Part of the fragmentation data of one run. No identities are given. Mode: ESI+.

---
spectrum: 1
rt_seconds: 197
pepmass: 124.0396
productMz: [124.0391, 111.9984]
I: [100, 9]

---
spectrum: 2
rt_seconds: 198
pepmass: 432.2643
productMz: [432.2666, 430.2493, 424.2112, 414.1992, 412.2881, 402.2582, 394.7119, 378.1668, 375.1982, 352.1822, 340.1569, 328.2006, 328.1840, 316.1292, 304.1689, 301.1491, 300.1987, 286.1842, 279.0954, 277.1527, 261.1525, 260.2005, 249.1654, 199.1749, 174.1266, 169.0916, 167.0856, 136.0764, 130.0862, 129.1003, 122.0838, 120.0826, 110.0714, 87.1025, 86.0982, 84.0822]
I: [100, 9, 10, 9, 9, 8, 32, 11, 18, 10, 8, 8, 9, 8, 12, 9, 8, 10, 19, 23, 8, 14, 30, 8, 8, 10, 8, 42, 11, 13, 8, 70, 16, 14, 83, 13]

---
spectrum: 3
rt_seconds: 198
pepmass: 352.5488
productMz: [343.1912, 342.1613, 342.1254, 337.1980, 335.1421, 329.1491, 314.1560, 310.2035, 308.1696, 297.1859, 293.1146, 281.1488, 260.0641, 239.1548, 233.1359, 215.1478, 201.1302, 199.1794, 195.0842, 172.1135, 136.0787, 129.1010, 122.0878, 120.0793, 110.0729, 86.0988, 84.0837]
I: [14, 19, 9, 16, 9, 11, 9, 13, 12, 11, 13, 11, 12, 9, 16, 9, 11, 23, 14, 9, 14, 20, 10, 14, 16, 100, 16]

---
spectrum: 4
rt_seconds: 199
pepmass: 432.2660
productMz: [432.2685, 430.2324, 429.7437, 417.1852, 415.3212, 394.7030, 392.1808, 378.1644, 375.1980, 369.2130, 348.1631, 321.1737, 294.1553, 289.1820, 288.1599, 279.0978, 277.1534, 266.1514, 263.1321, 261.1987, 251.1106, 249.1603, 247.0743, 235.1084, 229.0896, 227.1777, 194.1249, 187.1053, 187.0657, 160.1002, 159.0917, 147.1143, 136.0752, 121.0823, 120.0797, 86.0980]
I: [100, 12, 7, 7, 7, 15, 11, 15, 5, 6, 7, 8, 14, 6, 6, 21, 17, 5, 12, 6, 7, 20, 5, 9, 9, 6, 7, 13, 7, 5, 6, 20, 29, 14, 33, 51]

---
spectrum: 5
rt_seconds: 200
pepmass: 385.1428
productMz: [383.4564, 383.1905, 369.2394, 325.1383, 312.1709, 311.1796, 304.1725, 303.1681, 290.7626, 290.1863, 273.1206, 269.0901, 260.0565, 239.0946, 226.1576, 219.1091, 214.1562, 213.1152, 209.1667, 207.1225, 207.0673, 201.1248, 181.0961, 180.1020, 166.0901, 162.0901, 159.0901, 132.1050, 127.0468, 124.0761, 120.0830, 116.0696, 110.0723, 102.0913, 87.1031, 86.0978]
I: [3, 3, 3, 3, 3, 4, 30, 100, 3, 3, 4, 3, 5, 3, 3, 5, 3, 3, 3, 3, 3, 4, 6, 68, 3, 6, 3, 4, 3, 8, 11, 7, 3, 3, 3, 11]

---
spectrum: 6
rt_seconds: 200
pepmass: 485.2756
productMz: [483.2824, 482.2197, 373.1994, 372.6924, 372.1865, 362.1806, 355.2444, 354.1989, 349.1663, 325.1761, 303.1671, 302.1472, 289.1472, 272.1666, 258.1452, 254.0381, 242.1104, 227.1776, 223.0995, 219.1555, 215.1374, 199.1789, 187.1440, 175.1168, 175.0606, 175.0242, 173.1261, 169.0759, 161.0993, 159.0910, 137.0438, 136.0732, 120.0829, 104.0515, 86.0984, 84.0857]
I: [22, 16, 44, 49, 100, 17, 12, 15, 11, 11, 14, 13, 13, 13, 14, 14, 12, 16, 11, 14, 23, 22, 16, 26, 12, 17, 13, 11, 11, 38, 17, 47, 54, 17, 77, 13]

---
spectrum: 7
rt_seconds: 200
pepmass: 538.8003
productMz: [538.8008, 537.2793, 536.3542, 536.3123, 517.2530, 507.7474, 453.9614, 433.2210, 432.7250, 423.2074, 419.2370, 406.1948, 397.1274, 384.1347, 358.6755, 350.0437, 307.1653, 292.1489, 261.1396, 233.1277, 228.1356, 228.1094, 221.0338, 217.1375, 213.1575, 213.1257, 207.1224, 185.1714, 182.0827, 180.1053, 159.0879, 136.0689, 130.0919, 120.0686, 87.0987, 86.0991]
I: [19, 21, 10, 16, 11, 12, 13, 39, 100, 14, 19, 10, 10, 10, 12, 10, 10, 11, 12, 24, 12, 13, 13, 12, 14, 48, 12, 11, 15, 12, 16, 10, 13, 10, 11, 26]

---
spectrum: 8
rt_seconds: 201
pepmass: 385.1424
productMz: [383.2119, 383.1677, 382.7190, 382.6694, 381.1929, 374.2201, 351.0663, 347.1999, 335.1375, 315.1043, 304.6830, 304.1776, 303.1704, 300.0441, 299.1874, 286.1835, 273.1239, 262.0524, 251.9019, 245.1286, 219.1156, 215.1340, 205.1157, 203.0842, 198.1497, 181.1048, 180.1009, 167.1094, 158.1070, 126.0563, 126.0327, 124.0765, 120.0816, 116.0707, 86.0992, 80.0507]
I: [6, 7, 3, 4, 4, 3, 3, 3, 3, 3, 3, 11, 100, 3, 4, 3, 7, 4, 3, 15, 5, 3, 3, 3, 3, 8, 59, 4, 3, 3, 4, 15, 15, 10, 4, 3]

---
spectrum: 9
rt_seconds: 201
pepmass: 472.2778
productMz: [470.2204, 470.2067, 454.1948, 414.2450, 390.2542, 358.2103, 355.6704, 343.1620, 342.2159, 331.2187, 323.1993, 310.1319, 307.6700, 256.1820, 243.1339, 230.1531, 230.0791, 229.1546, 228.1311, 218.1800, 215.1335, 211.1449, 201.1188, 199.1813, 183.1098, 171.1819, 171.1083, 155.0497, 147.1105, 144.0813, 136.0783, 130.0507, 120.0821, 116.0737, 86.0989, 86.0832]
I: [19, 25, 18, 18, 17, 27, 17, 30, 24, 20, 21, 18, 19, 19, 79, 17, 19, 100, 28, 17, 44, 30, 23, 22, 21, 17, 24, 18, 18, 20, 26, 18, 33, 23, 69, 19]

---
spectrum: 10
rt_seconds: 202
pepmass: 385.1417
productMz: [383.2502, 383.1714, 382.7272, 374.2338, 374.1976, 357.1908, 338.0860, 313.0978, 304.1754, 303.1688, 275.1469, 273.1205, 260.0347, 245.1290, 227.1286, 225.1490, 219.1115, 213.1082, 199.1116, 185.1694, 181.1361, 181.1056, 180.1020, 175.1186, 171.1087, 166.0589, 134.0963, 131.1175, 126.0574, 124.0764, 120.0824, 116.0719, 111.0733, 86.0989, 84.0838, 81.0712]
I: [7, 19, 11, 11, 7, 8, 8, 9, 19, 81, 9, 28, 8, 27, 7, 8, 16, 7, 10, 8, 10, 12, 100, 9, 9, 7, 12, 10, 9, 21, 27, 36, 8, 27, 8, 10]

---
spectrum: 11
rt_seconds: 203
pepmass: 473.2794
productMz: [473.2784, 471.7115, 471.1747, 470.7149, 456.2060, 388.2187, 381.7153, 360.2003, 358.2155, 342.2046, 326.0669, 321.1479, 314.1214, 301.1632, 263.1523, 247.1189, 243.1253, 231.1118, 230.1631, 229.1547, 216.1408, 215.1386, 211.1414, 201.1218, 198.1378, 183.1528, 175.1157, 171.1148, 160.0961, 141.1040, 136.0765, 132.1047, 131.0543, 130.0466, 120.0821, 86.0991]
I: [41, 7, 11, 7, 7, 8, 7, 10, 19, 8, 7, 8, 7, 7, 6, 7, 13, 6, 14, 100, 10, 20, 15, 11, 7, 9, 10, 7, 7, 10, 10, 8, 7, 15, 12, 40]

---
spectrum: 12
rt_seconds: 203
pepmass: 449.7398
productMz: [449.7354, 448.2243, 447.2277, 434.3315, 433.3419, 431.1977, 428.6816, 397.2242, 383.1025, 351.2423, 350.1667, 349.1517, 348.1882, 336.1873, 330.1642, 316.1289, 291.1972, 288.1065, 287.1882, 268.1328, 257.1014, 246.1801, 236.1096, 235.1125, 207.1124, 171.1135, 165.1088, 147.1137, 147.0883, 142.9422, 134.0959, 129.1056, 120.0816, 104.0542, 102.0561, 86.0983]
I: [51, 26, 56, 11, 37, 16, 12, 14, 12, 13, 12, 16, 19, 12, 12, 17, 16, 15, 12, 13, 11, 29, 23, 23, 100, 15, 14, 27, 13, 13, 21, 34, 83, 18, 17, 21]

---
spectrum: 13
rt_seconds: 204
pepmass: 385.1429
productMz: [382.7445, 379.8467, 379.2347, 365.2174, 365.1600, 339.1268, 319.1888, 304.1737, 304.1401, 303.8143, 303.1690, 303.1312, 273.1539, 273.1252, 261.0702, 257.1470, 253.2053, 245.1293, 228.1004, 225.1145, 203.1411, 200.0299, 182.1037, 181.1038, 180.1013, 179.0917, 177.1096, 126.0570, 125.0809, 124.0757, 120.0832, 116.0735, 103.0574, 98.0610, 86.0993, 84.0827]
I: [3, 3, 3, 3, 2, 2, 2, 12, 2, 3, 83, 5, 3, 5, 2, 3, 2, 8, 2, 2, 2, 2, 3, 8, 100, 3, 2, 4, 3, 15, 14, 6, 2, 7, 10, 4]

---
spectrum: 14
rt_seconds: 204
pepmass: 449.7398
productMz: [449.7372, 447.2620, 447.2000, 447.1664, 440.7352, 433.3362, 430.2192, 411.1873, 385.8783, 368.2311, 343.1140, 306.1087, 262.1082, 246.1870, 244.1184, 236.1109, 235.1066, 233.1583, 232.1712, 229.1175, 219.1061, 208.1122, 207.1104, 201.1238, 183.1111, 170.0616, 147.1103, 144.0769, 134.0954, 130.1070, 130.0495, 129.1004, 120.0798, 115.0604, 104.0529, 86.0980]
I: [30, 10, 12, 8, 10, 11, 8, 10, 10, 8, 8, 9, 9, 10, 8, 9, 46, 10, 8, 10, 16, 14, 100, 14, 15, 13, 13, 20, 19, 11, 10, 15, 55, 8, 12, 20]

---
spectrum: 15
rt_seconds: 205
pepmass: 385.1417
productMz: [383.2035, 305.1822, 304.1709, 303.1699, 273.1187, 245.1300, 227.1399, 181.1054, 180.1014, 167.0890, 134.0998, 126.0572, 124.0776, 121.0844, 120.0824, 116.0714]
I: [5, 2, 23, 100, 3, 4, 3, 10, 72, 2, 2, 3, 9, 3, 8, 10]

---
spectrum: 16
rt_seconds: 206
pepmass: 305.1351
productMz: [305.1359, 303.1718, 287.8329, 287.1269, 285.7919, 276.7972, 269.1864, 268.0226, 267.2254, 261.1363, 261.0995, 259.0281, 248.0970, 245.1355, 244.1358, 243.1304, 242.1146, 241.1775, 213.1102, 209.1144, 195.1447, 191.1403, 187.0742, 181.1049, 180.1030, 167.1062, 159.0903, 147.0841, 138.0907, 124.0747, 120.9879, 120.0793, 116.0743, 93.0688, 90.0644, 86.1006]
I: [100, 7, 4, 3, 4, 4, 4, 3, 3, 3, 3, 2, 3, 3, 3, 4, 3, 2, 5, 4, 3, 3, 4, 15, 40, 3, 4, 2, 3, 5, 3, 5, 4, 3, 4, 8]

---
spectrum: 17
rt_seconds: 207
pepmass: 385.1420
productMz: [383.2246, 383.1507, 349.1893, 322.2361, 305.1883, 305.1632, 304.1727, 303.1698, 289.1310, 288.9086, 288.6848, 281.1407, 273.1192, 263.1443, 260.0549, 245.1300, 245.1033, 240.0903, 225.0732, 181.1044, 180.1019, 165.0933, 162.0909, 142.0822, 136.1153, 133.1060, 126.0565, 124.0762, 121.0862, 120.0834, 116.0688, 110.0750, 101.0740, 98.0612, 88.0399, 86.0981]
I: [4, 3, 4, 3, 5, 3, 30, 100, 3, 3, 4, 3, 4, 3, 3, 5, 3, 3, 3, 6, 97, 3, 5, 3, 4, 3, 5, 9, 5, 15, 22, 3, 3, 4, 3, 5]

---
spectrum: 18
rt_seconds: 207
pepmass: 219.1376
productMz: [219.1360, 206.0559, 201.0845, 191.1442, 191.1058, 189.0968, 178.0992, 178.0728, 177.0895, 176.0806, 175.0851, 167.0211, 164.0876, 158.1120, 151.0827, 149.0889, 149.0425, 147.0446, 145.0685, 141.1305, 127.1147, 121.1026, 116.0720, 105.0288, 98.9792]
I: [100, 7, 9, 7, 7, 10, 6, 9, 9, 10, 6, 23, 12, 5, 10, 7, 8, 7, 9, 12, 7, 7, 9, 8, 7]

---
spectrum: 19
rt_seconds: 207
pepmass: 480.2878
productMz: [480.2820, 478.2679, 461.2794, 412.3131, 375.0966, 374.1831, 365.7028, 348.1864, 330.1818, 290.1424, 287.1505, 284.1266, 261.1577, 243.1547, 230.0819, 229.1430, 228.1345, 227.1765, 219.1500, 217.1379, 217.1173, 215.1499, 213.1590, 203.1185, 200.1355, 199.1820, 185.1663, 183.1165, 180.0998, 173.1216, 157.1264, 155.1201, 137.0607, 120.0832, 87.1026, 86.0978]
I: [97, 12, 16, 12, 11, 11, 18, 13, 10, 13, 11, 13, 12, 12, 14, 13, 11, 16, 11, 14, 18, 11, 86, 15, 32, 28, 100, 10, 14, 14, 11, 11, 12, 26, 17, 51]

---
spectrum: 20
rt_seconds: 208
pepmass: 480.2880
productMz: [480.2896, 478.7607, 478.2224, 477.8011, 477.3105, 477.2282, 472.7671, 462.2800, 440.2857, 430.7563, 374.2080, 369.2138, 365.1886, 348.1857, 327.2018, 303.1708, 284.1235, 249.1255, 245.1869, 233.1498, 228.1783, 228.1306, 227.1758, 217.1186, 213.1586, 201.1230, 200.1379, 199.1777, 185.1638, 185.1365, 180.1013, 138.0965, 132.1093, 120.0805, 87.1027, 86.0976]
I: [100, 9, 14, 11, 17, 11, 9, 9, 8, 11, 16, 9, 8, 9, 17, 9, 8, 8, 12, 14, 8, 25, 36, 18, 48, 13, 23, 15, 76, 12, 17, 8, 8, 32, 8, 46]

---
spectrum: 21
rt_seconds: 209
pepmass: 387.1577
productMz: [306.1844, 305.1853, 303.1677, 181.1056, 180.1016, 126.0891, 120.0807]
I: [3, 17, 10, 10, 100, 2, 5]

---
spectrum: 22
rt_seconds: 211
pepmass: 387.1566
productMz: [372.1575, 355.1567, 305.1848, 303.1683, 288.2079, 245.1256, 181.1041, 180.1026, 138.0914, 135.0959, 134.0963, 130.0633, 120.0812, 116.0711, 86.0994]
I: [2, 2, 24, 7, 2, 3, 5, 100, 2, 2, 3, 3, 6, 2, 4]

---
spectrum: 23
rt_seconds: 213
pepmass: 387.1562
productMz: [385.2239, 384.6796, 376.6639, 373.9301, 371.2830, 369.2412, 357.1922, 343.6919, 337.1722, 311.1848, 306.1875, 306.1308, 305.1869, 305.0990, 304.1388, 303.1620, 289.1671, 285.1362, 258.1552, 255.1768, 235.1125, 229.1527, 207.1122, 181.1066, 180.1019, 177.1038, 175.0746, 138.0893, 134.0981, 129.1009, 123.0880, 121.0837, 120.0812, 120.0536, 111.0712, 110.0734]
I: [5, 2, 3, 3, 3, 3, 3, 5, 2, 2, 6, 2, 30, 2, 2, 3, 3, 2, 2, 2, 3, 6, 6, 9, 100, 3, 4, 5, 7, 4, 3, 5, 28, 3, 5, 6]

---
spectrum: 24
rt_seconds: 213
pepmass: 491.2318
productMz: [491.2367, 489.3032, 489.2498, 471.9066, 422.1820, 412.6964, 410.9552, 385.8702, 381.7201, 376.1679, 375.1766, 360.1917, 357.2213, 307.1499, 303.1177, 288.1388, 263.1395, 245.1273, 235.1143, 229.1031, 217.1327, 201.1048, 187.1461, 175.0869, 173.1135, 173.0896, 167.0829, 157.1016, 145.0611, 136.0773, 133.1042, 130.0674, 130.0322, 129.0965, 120.0793, 86.0976]
I: [100, 7, 9, 6, 8, 6, 5, 5, 6, 25, 6, 7, 10, 8, 6, 7, 15, 11, 6, 33, 9, 16, 7, 8, 10, 7, 8, 6, 18, 11, 6, 6, 5, 6, 11, 8]

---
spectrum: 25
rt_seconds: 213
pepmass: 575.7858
productMz: [574.2300, 573.9753, 573.2917, 566.7042, 553.9273, 552.2659, 551.2888, 526.4983, 517.7499, 517.2413, 487.7506, 476.1425, 463.2599, 462.3373, 443.7067, 385.2238, 368.1935, 344.1639, 343.1991, 327.1606, 327.1224, 313.2252, 311.1481, 284.1560, 265.1513, 251.1087, 239.0995, 217.1328, 215.1366, 187.1102, 136.0726, 121.0846, 120.0812, 118.0894, 86.0991]
I: [19, 22, 22, 13, 12, 12, 31, 19, 22, 21, 13, 13, 15, 13, 20, 30, 21, 12, 14, 14, 16, 16, 17, 15, 26, 14, 13, 13, 20, 15, 23, 18, 100, 16, 17]

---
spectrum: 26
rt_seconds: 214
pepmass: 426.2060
productMz: [426.2119, 424.1853, 421.8548, 418.2454, 389.2671, 385.1708, 371.2491, 366.2166, 358.1605, 350.6539, 343.1353, 327.1308, 316.9563, 312.0258, 306.1924, 305.1836, 289.2162, 284.0975, 263.1386, 245.1797, 229.1460, 222.1108, 216.1330, 209.1340, 202.1086, 199.1806, 181.1046, 180.1006, 180.0625, 159.0801, 152.1108, 136.0759, 120.0825, 116.0717, 103.0606, 86.0986]
I: [4, 34, 3, 3, 8, 3, 4, 3, 4, 3, 3, 5, 3, 3, 11, 69, 4, 3, 3, 4, 4, 3, 3, 3, 3, 4, 9, 100, 3, 5, 3, 3, 3, 8, 3, 7]

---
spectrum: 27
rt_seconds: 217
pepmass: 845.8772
productMz: [845.8737, 842.3571, 840.1442, 808.0024, 796.2451, 739.8111, 738.3918, 736.9657, 718.3389, 687.3156, 658.8646, 594.7591, 590.8494, 574.5463, 567.1310, 556.1614, 539.6403, 530.1785, 451.9545, 390.2797, 390.2183, 380.1217, 361.1948, 305.1650, 285.1421, 247.1366, 244.1245, 226.1167, 220.1393, 215.1968, 215.1423, 187.1437, 180.1028, 167.0855, 160.1340, 120.0821]
I: [100, 7, 8, 25, 8, 9, 7, 8, 8, 9, 8, 8, 8, 11, 10, 9, 7, 8, 8, 8, 9, 7, 8, 9, 7, 9, 11, 11, 7, 9, 15, 32, 9, 7, 7, 18]

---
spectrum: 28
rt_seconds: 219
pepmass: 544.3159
productMz: [542.7816, 541.3773, 541.2281, 510.0017, 508.0008, 507.5055, 505.2863, 498.4930, 490.2590, 472.2034, 463.7129, 455.2311, 454.1295, 431.6618, 401.2110, 383.1165, 365.2157, 360.2057, 352.2016, 321.2448, 298.1369, 278.1174, 277.1518, 247.1337, 230.1611, 229.1533, 229.1113, 228.1322, 185.1359, 180.1075, 175.1214, 157.1339, 136.0763, 120.0816, 99.0458, 86.0985]
I: [14, 6, 8, 10, 13, 22, 9, 14, 7, 6, 7, 7, 6, 6, 6, 7, 9, 10, 7, 7, 7, 11, 6, 8, 18, 100, 7, 7, 7, 7, 7, 13, 22, 13, 6, 15]

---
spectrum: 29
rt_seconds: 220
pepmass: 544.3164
productMz: [544.3198, 542.8123, 541.3399, 541.3014, 541.2631, 531.8347, 518.9994, 509.9960, 507.5011, 499.0042, 498.4964, 485.8608, 484.6550, 472.1380, 460.7453, 439.2719, 437.2407, 334.1136, 316.1701, 314.1721, 304.1320, 271.1464, 258.1328, 230.1599, 229.1551, 227.1081, 221.1650, 218.1620, 215.1391, 215.1190, 185.1288, 158.0650, 157.1341, 136.0795, 120.0778, 86.0994]
I: [54, 13, 11, 15, 19, 11, 16, 18, 29, 16, 49, 13, 13, 15, 11, 10, 13, 11, 16, 16, 10, 17, 11, 17, 100, 13, 11, 12, 12, 11, 24, 12, 18, 27, 12, 18]

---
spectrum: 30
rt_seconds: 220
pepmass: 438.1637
productMz: [438.1634, 435.7144, 435.2124, 428.2568, 423.1740, 420.1537, 416.2112, 407.2589, 388.2542, 377.1656, 376.1742, 369.2466, 341.1063, 333.2271, 323.1003, 305.1899, 296.0972, 274.1296, 269.1923, 251.2084, 251.1756, 229.1477, 215.1371, 212.1551, 211.1391, 202.0566, 201.1508, 187.1109, 183.1508, 180.0996, 177.0993, 143.1186, 120.0829, 110.0760, 86.1004, 84.0820]
I: [100, 11, 13, 9, 10, 15, 11, 9, 11, 9, 8, 29, 8, 10, 22, 9, 8, 10, 22, 8, 9, 11, 9, 16, 17, 10, 9, 8, 13, 10, 11, 10, 9, 8, 28, 12]

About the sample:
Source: Mus musculus
Mass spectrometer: maXis
Sample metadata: treatment: high-fat diet; strain: C57Bl/6; health: T1d, NASH driven HCC, no IgA; extract: ethanol-water (9:1); genotype: Iga knockout; antibiotics: none; material: feces; time: 6 months; method: reverse phase C18, ESI positive, maXis Impact HD
Data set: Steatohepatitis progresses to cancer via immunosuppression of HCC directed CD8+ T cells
